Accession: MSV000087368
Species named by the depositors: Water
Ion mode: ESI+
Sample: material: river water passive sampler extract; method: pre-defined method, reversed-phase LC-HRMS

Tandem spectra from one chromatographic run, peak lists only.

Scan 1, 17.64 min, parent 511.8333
mz_array <- c(184.073, 59.060, 57.069, 95.085, 77.038, 81.069, 71.085, 55.053, 371.100, 69.069, 83.085, 59.048, 45.033, 355.069, 109.100, 67.053, 178.077, 89.059, 97.101, 58.064, 429.088, 85.100, 445.119, 80.947, 91.054, 121.101, 283.262, 123.116)
intensity_array <- c(100, 54, 35, 25, 24, 21, 20, 19, 19, 19, 18, 17, 16, 16, 15, 14, 13, 12, 12, 11, 10, 10, 10, 9, 9, 9, 9, 8)

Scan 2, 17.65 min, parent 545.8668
mz_array <- c(184.073, 59.060, 57.069, 95.085, 77.038, 81.069, 55.053, 371.100, 71.085, 69.069, 83.085, 59.048, 45.033, 355.069, 109.100, 67.053, 178.077, 97.101, 89.059, 58.065, 533.254, 91.054, 429.087, 445.119, 85.101, 80.947, 121.101, 123.116)
intensity_array <- c(100, 55, 33, 24, 22, 22, 20, 19, 18, 18, 17, 17, 15, 15, 14, 14, 13, 13, 12, 10, 10, 10, 10, 9, 9, 9, 8, 8)

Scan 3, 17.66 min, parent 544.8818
mz_array <- c(59.060, 57.069, 184.072, 121.050, 179.085, 77.038, 95.085, 71.085, 94.065, 223.074, 167.085, 195.082, 83.085, 178.077, 81.069, 89.059, 97.101, 58.064, 94.039, 109.100, 311.294, 371.100, 284.330, 119.059, 46.027, 123.116, 495.439, 283.262)
intensity_array <- c(100, 36, 29, 28, 23, 20, 19, 18, 18, 18, 16, 16, 16, 15, 14, 13, 13, 13, 12, 12, 11, 11, 11, 11, 10, 10, 10, 9)

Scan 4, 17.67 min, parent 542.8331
mz_array <- c(184.073, 59.060, 57.069, 77.038, 95.085, 55.053, 81.069, 71.085, 371.100, 83.085, 69.069, 59.048, 45.033, 355.069, 97.101, 109.100, 67.053, 178.077, 89.059, 58.065, 429.088, 91.054, 533.254, 445.118, 80.947, 85.100, 311.294, 123.116)
intensity_array <- c(100, 57, 37, 26, 25, 21, 21, 20, 19, 18, 17, 16, 15, 15, 15, 15, 14, 14, 13, 12, 11, 11, 9, 9, 9, 9, 9, 9)

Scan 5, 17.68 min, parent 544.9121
mz_array <- c(184.073, 59.060, 57.069, 77.038, 95.085, 71.085, 371.101, 55.053, 81.069, 69.069, 83.085, 59.049, 355.069, 109.100, 45.033, 97.101, 67.053, 429.088, 91.054, 178.077, 89.059, 58.065, 80.947, 85.101, 445.119, 533.254, 121.101, 123.116)
intensity_array <- c(100, 63, 34, 26, 25, 22, 21, 21, 21, 19, 18, 17, 17, 16, 16, 15, 13, 13, 12, 12, 12, 11, 11, 10, 10, 10, 9, 9)

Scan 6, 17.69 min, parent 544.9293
mz_array <- c(59.060, 57.069, 121.050, 184.073, 77.038, 71.085, 179.085, 94.065, 178.077, 167.085, 97.101, 83.085, 95.085, 223.075, 58.065, 109.101, 81.069, 284.331, 195.081, 89.059, 311.294, 119.060, 495.440, 94.039, 133.085, 439.377, 371.100, 283.262)
intensity_array <- c(100, 34, 30, 30, 25, 21, 21, 20, 18, 18, 17, 16, 16, 15, 15, 15, 15, 14, 14, 14, 13, 12, 12, 12, 11, 11, 11, 10)

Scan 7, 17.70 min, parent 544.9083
mz_array <- c(59.060, 57.069, 184.072, 121.050, 179.085, 77.038, 71.085, 94.065, 167.085, 223.074, 83.085, 95.085, 178.077, 195.081, 81.069, 109.101, 58.064, 89.059, 97.101, 284.330, 371.100, 94.039, 311.293, 119.059, 495.439, 133.085, 91.054, 439.376)
intensity_array <- c(100, 32, 26, 24, 23, 21, 19, 18, 18, 16, 15, 15, 15, 13, 13, 12, 12, 12, 12, 11, 11, 11, 10, 10, 10, 10, 9, 9)

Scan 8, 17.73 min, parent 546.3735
mz_array <- c(59.060, 57.069, 184.072, 121.050, 71.085, 77.038, 94.065, 179.085, 95.085, 167.085, 223.075, 195.081, 178.077, 83.085, 109.100, 311.293, 371.100, 284.330, 58.065, 81.069, 46.027, 94.039, 89.059, 97.101, 283.262, 439.377, 80.947, 495.439)
intensity_array <- c(100, 34, 29, 29, 23, 22, 22, 20, 19, 19, 16, 15, 15, 15, 14, 12, 12, 11, 11, 11, 11, 11, 11, 11, 11, 11, 11, 10)

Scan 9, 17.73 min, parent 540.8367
mz_array <- c(184.073, 59.060, 57.069, 77.038, 95.085, 71.085, 81.069, 55.053, 83.085, 59.048, 371.100, 69.069, 45.032, 355.069, 67.053, 109.100, 89.059, 97.101, 178.077, 58.065, 429.087, 445.119, 91.054, 80.947, 123.116, 85.100, 311.293, 121.101)
intensity_array <- c(100, 58, 36, 24, 23, 21, 20, 20, 18, 17, 17, 16, 16, 16, 15, 14, 13, 13, 13, 12, 10, 9, 9, 9, 9, 9, 9, 8)

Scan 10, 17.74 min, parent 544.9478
mz_array <- c(59.060, 57.069, 121.050, 184.072, 77.038, 94.065, 179.085, 71.085, 167.085, 83.085, 223.075, 95.085, 178.077, 284.330, 195.082, 58.065, 94.039, 81.069, 311.293, 109.101, 371.100, 439.377, 89.059, 97.101, 45.033, 283.262, 119.059, 256.263)
intensity_array <- c(100, 37, 32, 27, 24, 22, 21, 20, 18, 17, 16, 16, 15, 15, 14, 14, 14, 13, 13, 12, 12, 11, 11, 11, 11, 10, 10, 10)

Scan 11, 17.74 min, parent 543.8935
mz_array <- c(184.073, 59.060, 57.069, 77.038, 95.085, 55.053, 81.069, 71.085, 83.085, 69.069, 59.048, 371.100, 355.068, 45.033, 109.100, 97.101, 178.077, 67.053, 91.054, 58.065, 89.059, 123.116, 429.087, 80.947, 85.100, 445.119, 93.069, 283.262)
intensity_array <- c(100, 57, 38, 26, 26, 21, 21, 21, 20, 19, 18, 18, 17, 17, 17, 15, 14, 14, 13, 12, 12, 11, 10, 10, 10, 10, 9, 9)

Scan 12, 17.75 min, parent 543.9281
mz_array <- c(59.060, 57.069, 121.050, 179.085, 184.072, 77.038, 94.065, 71.085, 167.085, 95.085, 178.077, 223.074, 97.101, 81.069, 83.085, 109.101, 195.082, 284.330, 58.065, 311.293, 80.947, 439.376, 89.059, 94.039, 371.099, 119.060, 46.028, 283.263)
intensity_array <- c(100, 30, 28, 25, 24, 24, 20, 19, 19, 16, 16, 16, 15, 14, 14, 13, 13, 13, 12, 12, 11, 11, 11, 11, 11, 11, 10, 10)
